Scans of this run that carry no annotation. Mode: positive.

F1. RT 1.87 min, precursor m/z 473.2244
116.070:20 149.067:3 195.077:70 196.078:11 213.084:5 223.071:100 224.075:17 232.148:3 294.146:15 322.139:9 375.206:4

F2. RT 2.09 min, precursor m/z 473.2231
116.070:11 117.073:6 187.144:6 195.077:49 196.077:9 213.086:5 223.071:100 224.071:15 229.119:7 294.148:11 322.140:12 345.132:5

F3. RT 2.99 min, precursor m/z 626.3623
101.070:3 158.093:4 173.092:4 175.118:8 183.118:3 271.177:4 339.166:7 476.996:3 477.992:3 478.991:4 540.006:4 541.013:8 542.007:5 559.021:3 622.025:5 623.032:100 624.034:29 626.359:44

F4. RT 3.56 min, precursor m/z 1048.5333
187.105:10 242.150:10 303.132:11 499.250:12 517.204:11 620.314:10 630.294:15 648.300:13 649.316:11 713.330:14 731.338:38 732.333:13 749.346:18 826.410:25 827.406:14 844.423:100 845.424:36 846.425:19 862.432:71 863.435:33 864.434:16 1048.529:47

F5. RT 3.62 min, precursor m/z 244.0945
84.959:12 91.055:6 115.961:6 118.067:5 130.063:7 145.077:12 157.064:6 170.072:28 172.088:100 173.092:8 198.038:6 198.066:91 199.063:6 200.078:13 216.077:44 217.082:12 244.091:21

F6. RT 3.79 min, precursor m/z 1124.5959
215.139:62 370.136:9 424.253:8 425.275:62 426.283:13 487.218:12 524.337:12 584.236:16 601.260:12 638.385:13 655.309:9 665.290:12 666.282:10 672.331:10 683.298:69 684.303:17 700.327:100 701.327:43 893.446:9 910.462:43 911.464:21 1124.596:98

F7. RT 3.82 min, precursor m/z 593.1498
116.073:6 120.082:4 129.100:4 130.104:4 137.060:28 151.041:11 155.081:4 157.134:4 167.068:4 179.069:17 181.049:100 182.057:6 186.089:4 207.111:4 215.139:4 227.178:4 229.152:5 327.013:4 345.024:5 363.036:7 439.237:6 550.099:4

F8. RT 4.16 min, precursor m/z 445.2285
144.081:3 159.114:5 184.086:3 185.099:10 186.101:4 188.109:12 189.110:5 201.117:4 202.124:23 203.127:4 216.139:100 217.106:3 217.142:22 218.155:3 233.088:10 235.082:3 327.135:3 328.146:4 342.163:3 401.238:31 402.244:6 427.238:4

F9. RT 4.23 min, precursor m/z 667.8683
70.065:6 169.136:6 172.076:5 183.152:7 186.122:5 199.070:8 211.142:11 212.102:5 217.079:5 229.155:100 230.157:10 308.197:6 368.198:5 388.138:8 407.268:5 430.190:5 487.206:5 512.223:6 584.242:6 622.026:33 623.021:5 635.280:7

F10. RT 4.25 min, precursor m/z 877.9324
185.165:20 228.132:38 229.118:23 242.113:14 246.145:40 256.146:17 284.138:51 412.198:42 413.204:21 428.195:22 512.248:13 529.276:100 530.280:25 569.229:16 586.252:20 699.329:40 700.330:27 711.318:12 770.413:15 781.375:15 798.398:47 799.400:30

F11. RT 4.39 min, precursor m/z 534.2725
147.112:11 170.092:14 241.130:29 337.255:15 393.207:20 411.221:45 412.227:15 429.232:89 430.236:29 447.243:100 448.245:29 449.249:8 465.253:80 466.257:21 483.262:62 483.359:20 484.265:21 493.244:10 501.368:19 511.259:18 512.263:8 519.376:11

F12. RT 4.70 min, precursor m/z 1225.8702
337.257:3 355.264:76 356.267:24 373.275:100 374.276:27 391.284:16 392.294:3 799.574:3 817.585:6 818.596:3

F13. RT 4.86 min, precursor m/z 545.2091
119.085:24 170.092:23 175.115:19 337.248:20 355.263:100 356.264:36 409.189:50 410.188:32 411.223:35 422.184:25 427.192:21 447.240:33 508.358:24 509.192:18 526.363:42 528.199:20 545.208:45

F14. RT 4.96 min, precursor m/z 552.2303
145.100:5 161.134:5 393.211:17 394.219:5 395.225:77 396.231:25 397.239:5 411.224:23 412.224:6 413.237:100 414.242:26 429.229:8 431.249:35 432.256:6 491.173:6 493.193:77 494.198:23 495.193:13 509.189:10 511.203:58 512.214:21 527.197:9

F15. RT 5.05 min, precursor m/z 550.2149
309.256:3 393.210:3 411.220:29 412.224:9 429.232:28 430.235:8 447.242:75 448.247:22 449.243:5 465.252:6 509.189:44 510.188:12 511.191:6 527.199:100 528.202:27 529.199:9 530.202:4 545.208:22 546.212:6

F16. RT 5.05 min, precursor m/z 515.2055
99.980:5 142.939:56 395.257:100 396.261:44 397.265:8 417.236:11 435.243:13 436.249:7 480.270:5 515.200:7

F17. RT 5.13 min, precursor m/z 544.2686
184.071:5 508.250:8 526.262:8 541.262:4 542.251:5 544.268:100

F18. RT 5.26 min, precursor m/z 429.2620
310.098:3 355.263:3 373.267:2 429.259:100

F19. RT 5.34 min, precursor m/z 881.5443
337.253:4 339.269:5 355.264:100 356.267:27 357.279:47 358.283:16 373.274:75 374.278:20 375.285:3 391.285:3

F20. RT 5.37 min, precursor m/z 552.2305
147.117:5 357.280:12 395.227:68 396.232:14 397.232:5 413.237:93 414.241:36 415.248:5 431.248:39 432.252:7 449.259:7 493.193:80 494.196:20 495.199:8 511.204:100 512.208:24 513.203:9 529.215:87 530.216:23 531.212:8 547.227:19 548.233:6

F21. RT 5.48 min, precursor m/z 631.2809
140.070:4 180.101:11 329.118:58 330.123:13 331.126:4 341.121:6 347.128:86 348.132:16 359.125:15 365.139:61 366.144:9 377.147:5 383.131:8 401.140:7 452.184:16 453.187:4 506.194:13 507.195:5 508.212:30 509.214:11 510.218:5 631.282:100

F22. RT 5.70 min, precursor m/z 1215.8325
431.249:4 805.531:7 806.531:3 823.539:100 824.544:49 825.544:15 826.546:3 841.553:15 842.555:8 1215.827:7

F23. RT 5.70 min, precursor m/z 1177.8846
339.272:4 357.279:100 358.284:32 375.290:25 376.293:7

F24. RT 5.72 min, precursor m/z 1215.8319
823.540:100 824.542:54 825.545:15 826.547:3

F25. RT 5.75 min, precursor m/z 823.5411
355.264:10 373.277:16 413.265:21 429.238:29 430.242:29 431.243:20 432.253:10 435.249:72 436.253:17 447.243:14 465.256:25 466.260:12 624.373:27 624.873:39 625.376:19 632.851:9 805.520:20 806.518:13 819.509:14 820.512:31 821.525:100 823.532:31

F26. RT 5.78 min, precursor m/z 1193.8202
413.267:100 414.270:24 415.273:4 431.278:4 803.544:11 804.547:5

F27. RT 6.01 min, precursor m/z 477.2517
109.102:4 165.095:5 395.228:24 396.227:4 413.241:33 414.239:7 431.246:79 432.249:30 449.187:3 449.259:100 450.261:52 467.269:19 468.280:6

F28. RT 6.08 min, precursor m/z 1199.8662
415.283:100 416.286:26 417.289:4 433.293:14 434.296:3 807.574:19 808.577:10

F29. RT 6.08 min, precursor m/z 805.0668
357.280:24 358.283:6 415.282:100 416.286:20 433.293:13 608.419:4 608.921:4

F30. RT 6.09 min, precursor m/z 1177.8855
339.268:14 340.272:4 357.279:100 358.282:56 359.285:7 375.290:37 376.293:10 393.300:4 767.581:6 768.585:3 785.592:28 786.596:16 787.599:4

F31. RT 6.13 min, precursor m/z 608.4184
135.115:7 195.139:7 337.256:7 355.263:16 357.279:100 358.284:31 401.254:8 402.261:9 410.259:26 410.759:12 411.265:11 413.237:6 429.232:46 430.233:10 431.246:17 432.246:7 447.241:65 448.248:17 449.258:26 450.262:8 465.253:15 467.267:11

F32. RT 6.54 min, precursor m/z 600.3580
559.328:37 560.331:7 577.265:3 577.341:100 578.345:47 579.344:10 581.362:3 595.352:36 596.352:13

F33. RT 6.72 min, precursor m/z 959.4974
169.050:8 959.497:100

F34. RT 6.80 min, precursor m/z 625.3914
455.988:3 477.989:5 540.007:13 541.011:4 558.018:4 622.029:100 623.032:28 625.393:7

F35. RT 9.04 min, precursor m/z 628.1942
73.047:8 149.045:10 207.032:7 223.064:53 224.064:11 225.044:19 267.000:11 281.050:17 285.010:27 286.009:7 299.062:37 300.062:12 341.021:15 355.071:100 356.071:45 357.069:21 359.029:16 360.034:8 371.100:19 372.101:7 373.103:5 429.093:9

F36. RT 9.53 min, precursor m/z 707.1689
167.055:1 223.065:5 224.066:2 225.056:2 281.053:2 283.050:2 285.011:1 286.008:1 287.004:1 299.058:3 300.064:2 301.059:2 341.013:1 343.015:1 355.067:6 356.071:5 357.070:9 358.068:3 359.027:2 361.026:3 431.090:2 707.169:100

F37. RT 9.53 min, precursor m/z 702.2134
149.044:12 167.055:11 223.064:57 224.065:14 225.047:14 266.999:15 281.051:20 285.010:27 297.082:14 299.062:42 300.063:15 341.020:17 355.070:100 356.070:29 357.071:25 359.027:43 360.028:13 371.101:21 372.101:11 429.089:29 430.090:16 445.120:9

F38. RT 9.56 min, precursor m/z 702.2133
149.046:26 167.056:15 207.034:15 223.064:71 225.045:41 267.002:18 281.054:48 285.008:56 299.065:75 300.065:14 341.015:29 342.020:18 355.069:100 356.075:62 357.067:37 359.032:57 371.102:53 372.102:22 373.105:15 429.086:48 430.092:26 445.113:18

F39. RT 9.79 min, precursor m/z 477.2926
80.948:5 91.053:6 137.008:4 147.118:12 177.008:4 184.891:4 253.043:100 254.047:11 271.053:10 309.105:59 310.107:16 327.115:7 363.167:4 365.169:18 366.173:12 383.181:5 461.262:4 474.357:4

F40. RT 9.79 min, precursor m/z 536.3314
147.120:7 253.043:38 254.048:6 271.049:6 281.296:15 282.280:100 283.281:15 299.304:14 300.313:4 309.106:53 310.111:14 318.791:4 327.117:7 355.070:4 363.786:4 365.167:73 366.173:18 383.183:5 421.227:15 499.277:26 500.276:7 534.488:5

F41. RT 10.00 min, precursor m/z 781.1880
223.065:5 281.053:4 285.010:3 286.014:3 299.063:5 300.062:3 301.062:4 343.012:3 355.070:11 356.072:7 357.067:14 358.065:4 359.029:6 360.026:4 361.029:5 371.097:3 372.104:3 373.101:3 429.087:3 430.085:3 431.085:4 781.188:100

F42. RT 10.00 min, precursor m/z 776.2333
223.064:25 225.044:10 267.000:7 281.053:13 285.011:17 297.082:9 299.063:37 300.064:6 341.018:10 342.015:7 355.070:100 356.073:26 357.066:18 359.028:25 360.032:8 371.102:24 372.100:10 373.098:7 429.087:24 430.088:8 431.087:7 445.125:8

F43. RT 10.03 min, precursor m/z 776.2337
149.043:9 223.065:29 224.067:8 225.044:14 281.050:20 283.054:10 285.010:11 297.085:15 299.067:34 300.063:9 301.065:8 341.017:9 355.071:100 356.071:33 357.067:18 359.029:31 360.026:12 361.025:8 371.104:20 372.104:12 429.088:19 445.118:9

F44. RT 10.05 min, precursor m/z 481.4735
198.185:8 225.233:13 226.218:100 227.219:10 243.242:12 254.249:8 281.293:8 282.279:92 283.283:20 299.305:13 310.313:4

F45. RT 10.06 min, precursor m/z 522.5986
190.902:13 522.598:100

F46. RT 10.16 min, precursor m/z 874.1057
190.899:11 874.103:100

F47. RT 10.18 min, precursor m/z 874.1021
107.967:6 162.910:5 190.902:5 679.454:5 874.103:100

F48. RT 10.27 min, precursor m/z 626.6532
190.903:11 225.042:4 281.051:6 289.933:4 291.932:5 299.060:6 353.950:6 355.071:5 394.954:4 457.996:4 476.997:9 478.001:5 541.009:14 542.016:9 623.031:100 624.032:65 625.042:8

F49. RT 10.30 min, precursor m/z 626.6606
190.902:7 223.066:5 299.058:8 355.067:8 393.962:5 414.971:5 416.972:7 456.989:5 475.992:6 477.004:7 477.986:8 478.998:8 541.012:17 542.008:10 559.018:8 560.022:5 622.966:7 623.032:100 624.034:89 624.642:6 625.038:7

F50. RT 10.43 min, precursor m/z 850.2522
223.063:22 224.066:7 225.044:10 281.051:12 285.011:14 297.083:9 299.063:30 341.020:12 355.070:100 356.070:30 357.069:19 358.068:7 359.030:28 360.029:9 371.101:43 372.103:12 373.092:10 429.091:27 430.090:10 431.088:7 445.120:19 446.119:8

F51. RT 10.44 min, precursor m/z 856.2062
223.068:6 281.052:6 285.009:12 299.067:6 300.064:4 301.064:10 355.069:30 356.071:13 357.068:27 358.068:11 359.033:6 360.032:8 361.026:7 371.105:13 372.106:8 373.099:13 375.105:5 417.034:5 430.089:6 431.081:10 432.087:5 856.206:100

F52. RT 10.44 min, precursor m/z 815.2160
73.048:6 147.066:6 149.047:16 167.056:7 221.085:34 225.042:7 239.095:25 240.098:9 266.998:8 281.051:20 285.010:17 299.062:60 300.063:14 355.070:100 356.072:33 357.070:18 359.028:19 360.031:6 400.988:6 415.037:15 419.005:6 429.088:8

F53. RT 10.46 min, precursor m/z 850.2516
223.064:22 224.063:6 225.046:7 281.053:15 285.009:12 297.082:8 299.061:23 300.063:8 341.018:14 355.070:100 356.070:39 357.069:20 358.068:6 359.030:31 360.027:9 371.101:44 372.102:15 373.098:8 429.089:21 430.089:10 431.088:6 445.120:11

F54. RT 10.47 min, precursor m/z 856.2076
190.899:6 223.066:6 281.055:8 282.051:6 285.010:8 287.007:5 299.050:5 301.063:5 355.071:19 356.072:18 357.072:15 358.069:11 359.030:14 360.029:5 361.029:9 371.099:6 372.103:7 373.098:6 374.099:7 430.093:6 431.084:7 856.209:100

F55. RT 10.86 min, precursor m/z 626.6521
190.903:23 223.064:6 355.067:7 394.973:5 415.977:5 456.984:10 457.995:5 477.990:7 539.999:6 541.012:7 542.005:6 559.020:7 622.036:5 622.963:8 623.032:100 623.366:5 624.032:68 624.628:5 625.034:9

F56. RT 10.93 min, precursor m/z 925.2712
223.063:19 281.050:11 285.011:13 297.085:10 299.062:15 300.063:8 341.019:15 355.071:100 356.071:31 357.068:23 359.031:24 360.030:13 361.029:8 371.101:45 372.102:14 373.100:9 429.090:35 430.090:9 431.088:9 445.118:9 446.117:7 922.011:18

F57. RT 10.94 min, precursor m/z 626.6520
190.904:15 223.063:7 281.046:5 299.061:6 355.069:9 478.003:7 540.008:7 541.008:11 542.011:9 622.024:8 623.035:100 624.036:50 625.043:7

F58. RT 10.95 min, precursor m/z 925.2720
223.063:11 281.053:16 285.011:16 297.085:14 299.063:27 341.018:13 342.021:8 355.023:9 355.070:100 356.070:36 357.070:27 359.030:25 360.031:8 371.104:40 372.101:11 373.098:9 429.087:30 430.089:20 431.088:11 445.119:17 447.118:11 922.016:30

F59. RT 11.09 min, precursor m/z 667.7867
190.901:5 284.816:5 285.818:6 311.298:18 667.790:100

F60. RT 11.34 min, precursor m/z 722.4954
495.267:11 551.327:8 552.330:3 607.393:9 608.394:5 663.446:6 685.436:100 686.438:32

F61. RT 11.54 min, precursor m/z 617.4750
354.939:4 393.979:5 413.976:5 415.963:4 455.988:5 475.999:3 477.988:8 540.005:29 558.017:8 559.519:100 560.521:59 561.533:7 615.577:10 617.474:3

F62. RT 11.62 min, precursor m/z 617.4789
90.976:7 353.955:7 393.974:11 413.978:12 415.974:8 455.989:11 475.998:11 477.986:16 540.008:56 558.013:19 559.520:100 560.523:33 615.581:34

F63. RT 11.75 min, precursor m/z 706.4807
706.148:100 706.479:96 706.816:52

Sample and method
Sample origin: Acinonyx jubatus
Instrument: maXis
Study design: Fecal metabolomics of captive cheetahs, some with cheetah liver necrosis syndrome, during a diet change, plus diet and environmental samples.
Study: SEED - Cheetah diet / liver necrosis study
